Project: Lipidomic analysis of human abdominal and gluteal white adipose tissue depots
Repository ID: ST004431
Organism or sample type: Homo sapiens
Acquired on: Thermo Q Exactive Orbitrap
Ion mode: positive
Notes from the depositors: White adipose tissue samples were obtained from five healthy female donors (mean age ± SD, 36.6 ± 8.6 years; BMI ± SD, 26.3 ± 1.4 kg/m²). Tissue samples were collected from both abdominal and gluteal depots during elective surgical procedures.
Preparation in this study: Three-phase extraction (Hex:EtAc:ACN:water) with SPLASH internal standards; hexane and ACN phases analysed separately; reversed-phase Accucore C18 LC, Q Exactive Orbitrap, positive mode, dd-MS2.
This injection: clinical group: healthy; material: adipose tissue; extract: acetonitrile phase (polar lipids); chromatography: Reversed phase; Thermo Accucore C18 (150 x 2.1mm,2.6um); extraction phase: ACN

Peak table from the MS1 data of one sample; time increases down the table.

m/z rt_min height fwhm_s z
316.2122 0.76 1.9e8 8 -
272.1860 0.76 8.4e7 8 -
599.3912 0.76 4.1e7 8 1
485.3594 0.76 3.7e7 8 -
555.3650 0.76 3.0e7 8 -
300.1992 0.76 2.6e7 8 -
441.3331 0.76 1.3e7 8 1
360.2385 0.76 1.2e7 8 -
346.2228 0.76 8.2e6 8 -
527.3700 0.76 6.7e6 8 -
330.2278 0.76 6.6e6 8 -
302.1966 0.76 6.5e6 8 -
288.2173 0.76 5.0e6 8 -
643.4175 0.76 3.3e6 8 -
483.3439 0.76 2.1e6 10 1
487.3655 0.76 2.1e6 8 -
557.3703 0.76 2.0e6 8 -
264.6904 0.76 1.8e6 8 2
258.2067 0.76 1.4e6 8 -
310.2210 0.76 1.3e6 8 -
344.2278 0.76 1.1e6 8 -
388.2545 0.76 1.1e6 10 -
432.2812 0.76 1.1e6 10 -
362.9267 0.76 1.0e6 10 -
352.8977 0.76 9.2e5 8 -
265.6982 0.76 7.9e5 13 -
420.8856 0.76 7.9e5 8 -
476.3081 0.76 6.9e5 13 -
328.2122 0.76 6.9e5 13 -
257.1628 0.80 3.5e8 8 1
491.3366 0.80 1.7e8 8 1
273.1368 0.80 5.2e7 8 1
507.3107 0.80 5.1e6 8 -
298.1894 0.80 3.3e6 8 -
286.2017 0.80 2.7e6 10 -
305.1577 0.80 2.3e6 13 -
258.1602 0.80 2.2e6 8 -
282.1317 0.80 1.1e6 10 -
430.9147 0.80 1.0e6 10 -
283.1756 0.80 9.4e5 10 -
306.2073 0.80 7.2e5 16 -
430.2444 0.85 1.7e6 10 -
251.1759 0.89 1.6e7 13 1
406.2959 0.89 9.3e6 8 1
292.2639 0.89 2.0e6 8 -
713.4228 0.89 1.5e6 10 1
273.1677 0.89 1.0e6 13 -
357.2151 0.89 9.3e5 10 -
262.2189 0.89 9.0e5 8 -
324.2538 0.89 8.4e5 8 -
451.1654 0.94 6.5e6 11 -
494.3483 0.94 3.3e6 11 1
424.3065 0.94 1.4e6 16 -
334.2380 0.94 7.5e5 8 -
262.2381 0.98 3.3e7 8 1
478.3536 0.98 3.2e6 13 1
388.2851 0.98 2.4e6 11 -
290.2502 0.98 1.6e6 11 -
261.1104 0.98 1.3e6 13 -
380.2802 0.98 7.2e5 11 -
462.3586 1.03 4.8e7 11 1
441.7886 1.03 5.5e6 24 2
260.2589 1.03 4.2e6 8 -
498.8045 1.03 2.9e6 21 2
419.7754 1.03 2.1e6 24 2
882.5692 1.03 8.3e5 27 1
384.7726 1.07 2.9e6 32 2
329.0054 1.07 2.0e6 8 -
318.1916 1.07 1.7e6 8 -
425.7754 1.07 1.1e6 19 2
453.2604 1.07 9.1e5 11 -
448.3058 1.07 7.9e5 13 -
274.2744 1.12 3.9e8 11 1
460.2700 1.12 1.3e8 8 1
415.2121 1.12 1.1e8 8 1
432.2388 1.12 8.4e7 8 1
454.2920 1.12 3.5e7 11 1
286.1441 1.12 1.5e7 11 1
459.2477 1.12 1.2e7 8 -
437.1940 1.12 1.1e7 8 1
318.3006 1.12 1.1e7 8 1
486.2663 1.12 8.7e6 8 1
453.1681 1.12 8.5e6 8 1
381.2025 1.12 7.9e6 11 -
325.1398 1.12 7.0e6 8 -
475.2213 1.12 7.0e6 8 1
446.2544 1.12 6.5e6 8 -
322.2380 1.12 6.5e6 13 1
649.3855 1.12 6.2e6 8 -
318.2813 1.12 4.7e6 13 1
281.1386 1.12 3.6e6 8 -
458.2348 1.12 2.6e6 8 -
441.2081 1.12 2.4e6 8 -
485.2703 1.12 2.2e6 8 -
362.7593 1.12 1.5e6 24 2
474.2859 1.12 1.4e6 8 -
317.2853 1.12 1.1e6 8 -
850.5434 1.12 1.1e6 13 1
816.5691 1.12 9.5e5 11 1
417.3011 1.12 9.4e5 11 2
439.3149 1.12 8.3e5 11 2
461.3273 1.12 7.6e5 11 2
306.2798 1.12 7.3e5 11 -
266.1753 1.12 7.2e5 11 -
463.8021 1.12 7.0e5 24 2
482.3232 1.16 9.1e6 11 -
437.2652 1.16 3.6e6 11 -
567.3648 1.16 2.2e6 11 1
728.5166 1.16 1.2e6 13 1
772.5427 1.16 1.0e6 13 1
504.2771 1.16 7.7e5 13 -
312.1597 1.20 2.2e6 8 1
684.4901 1.20 1.6e6 16 1
269.2115 1.20 8.9e5 27 1
351.2589 1.20 8.6e5 11 2
272.2588 1.25 6.1e6 13 1
640.4639 1.25 1.9e6 19 1
395.2905 1.25 1.1e6 11 -
616.4341 1.25 9.6e5 8 -
425.2936 1.25 8.9e5 8 -
331.1309 1.25 8.6e5 8 -
254.2482 1.25 6.6e5 11 -
364.2487 1.25 6.6e5 11 -
425.3168 1.29 1.8e8 8 1
290.2693 1.29 5.1e7 13 1
387.1935 1.29 2.9e7 11 1
432.2513 1.29 2.1e7 11 1
409.1756 1.29 6.6e6 11 1
404.2202 1.29 4.7e6 11 1
552.4116 1.29 2.2e6 19 1
596.4377 1.29 2.1e6 16 1
458.2481 1.29 1.3e6 11 -
307.2482 1.29 9.9e5 8 -
343.2959 1.29 8.7e5 16 1
421.2705 1.33 4.3e6 8 1
392.3528 1.33 3.0e6 11 1
426.2257 1.33 2.4e6 8 -
449.3018 1.33 2.3e6 8 -
442.1997 1.33 2.2e6 8 -
508.3853 1.33 1.7e6 24 1
304.3003 1.38 3.8e6 13 1
327.0785 1.38 8.9e5 11 -
420.3329 1.38 8.7e5 19 1
253.1802 1.38 7.3e5 11 -
320.2074 1.47 8.9e5 11 -
294.2070 1.51 1.4e7 11 1
322.2382 1.51 9.7e6 11 1
277.1804 1.51 1.7e6 11 -
365.1367 1.51 8.6e5 11 -
388.2125 1.56 7.2e5 11 -
346.3321 1.65 7.6e5 13 1
302.3059 1.69 1.2e7 11 1
358.2019 1.69 7.6e6 11 1
313.1439 1.69 6.2e6 11 -
335.1259 1.69 5.7e6 11 -
351.0999 1.69 3.2e6 11 -
288.2539 1.69 2.4e6 11 -
616.1780 1.69 1.1e6 16 1
256.3004 1.69 9.1e5 8 -
672.3869 1.74 1.9e6 8 -
677.3421 1.74 1.2e6 8 -
258.2797 1.83 2.2e6 11 1
301.1416 1.87 1.2e7 8 1
267.1725 1.87 7.0e6 11 1
279.1597 1.87 6.9e6 11 1
324.2174 1.87 2.9e6 13 1
317.1155 1.87 1.5e6 8 -
468.3907 1.87 8.5e5 13 1
312.2306 1.87 7.3e5 11 -
512.4169 1.87 6.7e5 13 1
420.3844 1.91 2.5e6 11 1
318.3008 1.91 2.4e6 11 1
399.2514 1.96 1.7e6 11 -
300.2903 1.96 9.0e5 13 1
332.3317 2.14 1.8e6 11 1
658.4078 2.18 7.0e5 8 -
678.4802 2.22 9.9e5 11 1
634.4539 2.27 1.7e6 11 1
590.4276 2.36 2.2e6 14 1
544.3412 2.36 1.0e6 22 1
425.2155 2.36 9.8e5 11 -
666.5103 2.36 8.3e5 8 -
403.2335 2.36 8.1e5 11 -
546.4012 2.40 2.7e6 11 1
258.2432 2.40 1.8e6 11 1
502.3749 2.45 2.9e6 13 1
520.3411 2.50 2.9e6 13 1
281.2956 2.50 2.6e6 11 1
326.3786 2.50 2.3e6 13 1
502.2940 2.50 9.9e5 13 1
368.2801 2.50 9.2e5 11 -
688.5219 2.50 9.1e5 13 1
458.3486 2.54 2.5e6 11 1
398.2334 2.58 2.3e6 11 -
414.3222 2.58 1.8e6 11 1
644.4956 2.58 1.3e6 13 1
330.3371 2.63 3.3e6 11 1
600.4693 2.63 1.7e6 13 1
730.4651 2.63 8.2e5 11 -
478.2940 2.63 7.5e5 11 1
